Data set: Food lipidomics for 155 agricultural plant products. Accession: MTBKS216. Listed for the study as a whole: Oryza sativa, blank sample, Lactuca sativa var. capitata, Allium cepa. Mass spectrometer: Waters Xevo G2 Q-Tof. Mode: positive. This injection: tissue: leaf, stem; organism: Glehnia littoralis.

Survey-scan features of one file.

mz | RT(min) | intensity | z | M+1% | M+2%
171.1437 | 12.37 | 5.1e2 | - | - | -
223.1275 | 12.37 | 2.6e2 | - | - | -
149.0228 | 12.37 | 1.1e3 | - | - | -
450.3538 | 12.37 | 3.6e2 | - | - | -
535.4300 | 12.37 | 3.2e2 | - | - | -
188.9593 | 12.38 | 8.2e2 | - | - | -
128.1075 | 12.39 | 4.2e2 | - | - | -
871.5661 | 12.39 | 3.9e2 | - | - | -
114.0888 | 12.39 | 3.0e2 | - | - | -
301.2205 | 12.40 | 4.7e2 | - | - | -
758.5573 | 12.40 | 3.1e2 | - | - | -
170.1303 | 12.40 | 1.3e3 | - | - | -
147.9325 | 12.40 | 1.2e3 | - | - | -
171.1497 | 12.40 | 4.6e2 | - | - | -
1049.9999 | 12.40 | 4.1e2 | - | - | -
690.4980 | 12.41 | 4.3e2 | - | - | -
169.1312 | 12.41 | 1.0e3 | - | - | -
114.0936 | 12.41 | 3.7e2 | - | - | -
111.1191 | 12.41 | 2.6e2 | - | - | -
392.2847 | 12.42 | 5.1e2 | - | - | -
235.1658 | 12.42 | 2.7e2 | - | - | -
139.1212 | 12.42 | 9.4e2 | - | - | -
199.1696 | 12.42 | 5.3e2 | - | - | -
170.1543 | 12.42 | 4.4e2 | - | - | -
142.1161 | 12.42 | 2.7e2 | - | - | -
1050.9629 | 12.43 | 3.7e2 | - | - | -
338.3402 | 12.43 | 3.4e2 | - | - | -
392.2923 | 12.43 | 2.6e2 | - | - | -
371.3004 | 12.44 | 4.1e2 | - | - | -
1408.3695 | 12.44 | 3.6e2 | - | - | -
279.1616 | 12.44 | 2.9e2 | - | - | -
171.1455 | 12.44 | 4.5e2 | - | - | -
183.1493 | 12.44 | 3.9e2 | - | - | -
871.5706 | 12.45 | 4.6e2 | - | - | -
893.5442 | 12.46 | 3.4e2 | - | - | -
169.1338 | 12.46 | 1.6e3 | - | - | -
241.1980 | 12.47 | 3.4e2 | - | - | -
190.9570 | 12.47 | 1.1e3 | - | - | -
170.1278 | 12.47 | 1.1e3 | - | - | -
147.9310 | 12.47 | 1.1e3 | - | - | -
782.5536 | 12.47 | 3.1e2 | - | - | -
139.0422 | 12.47 | 2.6e2 | - | - | -
111.0923 | 12.48 | 1.1e3 | - | - | -
427.3776 | 12.48 | 6.3e2 | - | - | -
156.1127 | 12.48 | 3.1e2 | - | - | -
142.1223 | 12.48 | 2.7e2 | - | - | -
155.1198 | 12.48 | 3.4e2 | - | - | -
782.5753 | 12.49 | 2.9e2 | - | - | -
219.1734 | 12.50 | 2.6e2 | - | - | -
301.2150 | 12.51 | 5.4e2 | - | - | -
872.5637 | 12.51 | 3.0e2 | - | - | -
128.1107 | 12.51 | 2.8e2 | - | - | -
391.2831 | 12.51 | 1.7e3 | - | - | -
147.9321 | 12.51 | 1.1e3 | - | - | -
125.1091 | 12.51 | 6.2e2 | - | - | -
118.0871 | 12.51 | 4.6e2 | - | - | -
714.5229 | 12.51 | 2.8e2 | - | - | -
190.9606 | 12.51 | 7.1e2 | - | - | -
158.1558 | 12.51 | 4.1e2 | - | - | -
137.1122 | 12.52 | 3.3e2 | - | - | -
209.0845 | 12.52 | 3.0e2 | - | - | -
199.1652 | 12.52 | 2.9e2 | - | - | -
153.1333 | 12.52 | 2.6e2 | - | - | -
158.1516 | 12.52 | 3.2e2 | - | - | -
338.3352 | 12.52 | 2.8e2 | - | - | -
149.0201 | 12.53 | 4.9e2 | - | - | -
714.4972 | 12.53 | 3.8e2 | - | - | -
171.1524 | 12.54 | 6.3e2 | - | - | -
167.0356 | 12.54 | 4.9e2 | - | - | -
427.3741 | 12.54 | 1.0e3 | - | - | -
338.3407 | 12.54 | 4.3e2 | - | - | -
392.2846 | 12.55 | 4.8e2 | - | - | -
871.5593 | 12.55 | 4.1e2 | - | - | -
129.1055 | 12.55 | 4.0e2 | - | - | -
190.9578 | 12.56 | 8.4e2 | - | - | -
279.1609 | 12.56 | 3.9e2 | - | - | -
450.3599 | 12.56 | 2.6e2 | - | - | -
759.5758 | 12.56 | 4.9e2 | - | - | -
1181.0734 | 12.56 | 2.9e2 | - | - | -
427.3832 | 12.57 | 6.1e2 | - | - | -
142.1269 | 12.57 | 5.1e2 | - | - | -
151.1242 | 12.57 | 3.2e2 | - | - | -
156.1141 | 12.58 | 3.0e2 | - | - | -
171.1336 | 12.58 | 2.6e2 | - | - | -
149.0259 | 12.59 | 7.2e2 | - | - | -
128.1051 | 12.59 | 3.0e2 | - | - | -
114.0922 | 12.59 | 5.9e2 | - | - | -
171.1470 | 12.60 | 5.2e2 | - | - | -
301.2170 | 12.60 | 5.1e2 | - | - | -
871.5664 | 12.60 | 2.7e2 | - | - | -
251.1843 | 12.60 | 2.7e2 | - | - | -
169.1349 | 12.60 | 1.2e3 | - | - | -
129.0992 | 12.60 | 6.0e2 | - | - | -
391.2793 | 12.61 | 9.8e2 | - | - | -
190.9524 | 12.61 | 3.6e2 | - | - | -
139.1249 | 12.62 | 7.9e2 | - | - | -
427.3747 | 12.63 | 5.4e2 | - | - | -
151.1250 | 12.63 | 5.3e2 | - | - | -
183.1490 | 12.63 | 4.6e2 | - | - | -
156.1135 | 12.63 | 2.9e2 | - | - | -
118.0857 | 12.63 | 7.0e2 | - | - | -
199.1644 | 12.63 | 3.3e2 | - | - | -
391.2846 | 12.64 | 1.4e3 | - | - | -
128.1082 | 12.64 | 4.6e2 | - | - | -
301.2107 | 12.64 | 3.7e2 | - | - | -
129.1042 | 12.64 | 4.1e2 | - | - | -
158.1530 | 12.65 | 3.3e2 | - | - | -
149.0174 | 12.66 | 8.5e2 | - | - | -
137.1036 | 12.66 | 6.2e2 | - | - | -
188.9582 | 12.66 | 9.6e2 | - | - | -
190.9644 | 12.66 | 3.5e2 | - | - | -
183.1528 | 12.66 | 7.1e2 | - | - | -
691.5119 | 12.67 | 3.0e2 | - | - | -
114.0921 | 12.67 | 3.6e2 | - | - | -
692.5282 | 12.67 | 3.4e2 | - | - | -
195.1208 | 12.67 | 3.1e2 | - | - | -
128.1108 | 12.69 | 5.1e2 | - | - | -
118.0839 | 12.70 | 3.6e2 | - | - | -
149.0211 | 12.70 | 5.4e2 | - | - | -
691.5063 | 12.70 | 4.4e2 | - | - | -
155.1165 | 12.71 | 3.8e2 | - | - | -
129.0998 | 12.72 | 5.5e2 | - | - | -
714.5055 | 12.72 | 1.3e3 | 1 | 12 | -
170.1286 | 12.73 | 1.6e3 | - | - | -
198.1607 | 12.73 | 2.6e2 | - | - | -
234.0557 | 12.74 | 3.2e2 | - | - | -
169.1309 | 12.75 | 1.2e3 | - | - | -
690.4965 | 12.75 | 6.9e2 | - | - | -
207.1598 | 12.75 | 3.4e2 | - | - | -
691.5092 | 12.75 | 5.4e2 | - | - | -
125.1084 | 12.75 | 4.9e2 | - | - | -
169.1364 | 12.76 | 7.4e2 | - | - | -
149.0243 | 12.76 | 6.6e2 | - | - | -
129.0972 | 12.76 | 3.3e2 | - | - | -
207.1564 | 12.76 | 2.9e2 | - | - | -
183.1511 | 12.76 | 4.5e2 | - | - | -
716.5165 | 12.76 | 2.6e2 | - | - | -
695.4677 | 12.77 | 2.7e2 | - | - | -
147.9321 | 12.77 | 1.1e3 | - | - | -
149.0286 | 12.77 | 4.4e2 | - | - | -
112.0949 | 12.78 | 7.0e2 | - | - | -
188.9602 | 12.78 | 8.6e2 | - | - | -
758.5745 | 12.78 | 5.4e2 | - | - | -
151.1238 | 12.78 | 3.4e2 | - | - | -
690.5072 | 12.79 | 6.7e2 | - | - | -
691.4996 | 12.79 | 2.7e2 | - | - | -
113.0691 | 12.79 | 3.3e2 | - | - | -
690.5013 | 12.80 | 1.0e3 | - | - | -
188.9574 | 12.81 | 9.0e2 | - | - | -
207.1551 | 12.81 | 2.8e2 | - | - | -
190.9558 | 12.82 | 7.3e2 | - | - | -
169.1312 | 12.82 | 6.7e2 | - | - | -
170.1397 | 12.82 | 3.0e2 | - | - | -
171.1482 | 12.82 | 1.0e3 | - | - | -
691.4902 | 12.82 | 5.9e2 | - | - | -
155.1178 | 12.82 | 3.0e2 | - | - | -
199.1694 | 12.82 | 2.9e2 | - | - | -
207.1653 | 12.82 | 2.8e2 | - | - | -
118.0850 | 12.83 | 3.8e2 | - | - | -
782.5616 | 12.83 | 2.7e2 | - | - | -
758.5621 | 12.85 | 3.3e2 | - | - | -
118.0883 | 12.86 | 3.3e2 | - | - | -
171.1499 | 12.87 | 5.5e2 | - | - | -
169.1348 | 12.87 | 3.5e2 | - | - | -
691.5126 | 12.88 | 5.2e2 | - | - | -
114.0945 | 12.90 | 3.1e2 | - | - | -
714.5171 | 12.91 | 4.7e2 | - | - | -
118.0835 | 12.91 | 3.6e2 | - | - | -
129.1000 | 12.91 | 2.6e2 | - | - | -
139.0414 | 12.91 | 2.6e2 | - | - | -
147.9326 | 12.92 | 1.0e3 | - | - | -
207.1569 | 12.92 | 3.8e2 | - | - | -
149.9304 | 12.92 | 1.1e3 | - | - | -
169.1394 | 12.92 | 3.3e2 | - | - | -
690.5121 | 12.92 | 5.9e2 | - | - | -
111.0865 | 12.92 | 5.4e2 | - | - | -
207.1612 | 12.92 | 3.7e2 | - | - | -
190.9576 | 12.93 | 9.1e2 | - | - | -
147.9292 | 12.94 | 8.6e2 | - | - | -
139.1198 | 12.94 | 2.6e2 | - | - | -
190.9535 | 12.95 | 5.5e2 | - | - | -
200.0570 | 12.96 | 3.2e2 | - | - | -
200.0644 | 12.98 | 2.8e2 | - | - | -
149.9336 | 12.99 | 9.1e2 | - | - | -
170.1321 | 12.99 | 6.6e2 | - | - | -
170.1278 | 12.99 | 1.0e3 | - | - | -
190.9604 | 12.99 | 5.8e2 | - | - | -
156.1353 | 12.99 | 2.9e2 | - | - | -
149.9252 | 13.00 | 8.2e2 | - | - | -
171.1465 | 13.00 | 4.7e2 | - | - | -
186.0426 | 13.02 | 4.6e2 | - | - | -
111.0908 | 13.02 | 3.7e2 | - | - | -
149.0227 | 13.03 | 2.5e2 | - | - | -
139.1220 | 13.03 | 2.8e2 | - | - | -
207.1608 | 13.03 | 2.6e2 | - | - | -
167.0120 | 13.03 | 3.0e2 | - | - | -
301.2156 | 13.04 | 4.2e2 | - | - | -
144.9842 | 13.05 | 3.8e2 | - | - | -
169.1336 | 13.05 | 3.5e2 | - | - | -
114.0904 | 13.06 | 3.1e2 | - | - | -
